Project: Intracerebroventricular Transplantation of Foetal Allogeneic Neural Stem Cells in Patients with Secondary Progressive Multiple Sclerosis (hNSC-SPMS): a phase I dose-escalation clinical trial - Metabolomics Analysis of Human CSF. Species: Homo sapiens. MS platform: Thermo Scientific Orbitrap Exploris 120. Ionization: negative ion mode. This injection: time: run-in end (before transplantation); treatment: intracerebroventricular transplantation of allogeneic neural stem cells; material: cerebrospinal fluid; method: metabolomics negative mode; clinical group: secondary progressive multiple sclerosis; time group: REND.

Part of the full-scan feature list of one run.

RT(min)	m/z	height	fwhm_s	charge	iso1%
2.55	315.0578	3.6e5	1	-	-
2.55	575.1748	1.9e5	1	-	-
2.55	284.2676	1.0e5	4	-	-
2.55	567.0518	7.1e4	2	-	-
2.55	510.0599	1.1e6	1	1	39
2.55	487.0340	5.3e5	1	1	26
2.55	650.0892	5.0e5	1	-	-
2.55	659.0272	3.6e5	2	1	59
2.55	785.0538	3.2e5	1	-	-
2.55	226.0073	2.8e5	1	-	-
2.55	652.0859	2.7e5	1	1	39
2.55	731.0663	2.7e5	2	1	61
2.55	676.1080	2.6e5	1	1	58
2.55	787.0516	2.2e5	1	-	-
2.55	417.3221	2.1e5	7	-	-
2.55	898.1833	1.5e5	1	-	-
2.55	725.1055	1.3e5	1	-	-
2.55	509.0281	6.8e4	4	-	-
2.56	226.0110	1.2e5	1	-	-
2.56	671.0452	4.7e5	1	-	-
2.57	391.0195	1.2e6	1	-	-
2.57	553.1094	6.1e5	1	-	-
2.57	451.0405	3.5e5	1	-	-
2.57	118.9269	1.3e6	14	-	-
2.57	725.0869	9.7e5	1	-	-
2.57	150.0092	9.5e5	1	-	-
2.57	726.0874	9.2e5	1	1	57
2.57	126.9647	7.7e5	45	-	-
2.57	226.0616	7.1e5	2	-	-
2.57	91.0211	6.9e5	2	-	-
2.57	211.0464	4.7e5	2	-	-
2.57	74.9908	4.4e5	1	-	-
2.57	74.9900	3.8e5	2	-	-
2.57	519.1035	3.3e5	3	-	-
2.57	119.9469	3.3e5	1	-	-
2.57	121.0295	3.0e5	2	-	-
2.57	93.0207	2.8e5	2	-	-
2.57	301.0232	2.7e5	2	-	-
2.57	535.4023	2.5e5	3	-	-
2.57	251.2018	1.5e5	2	-	-
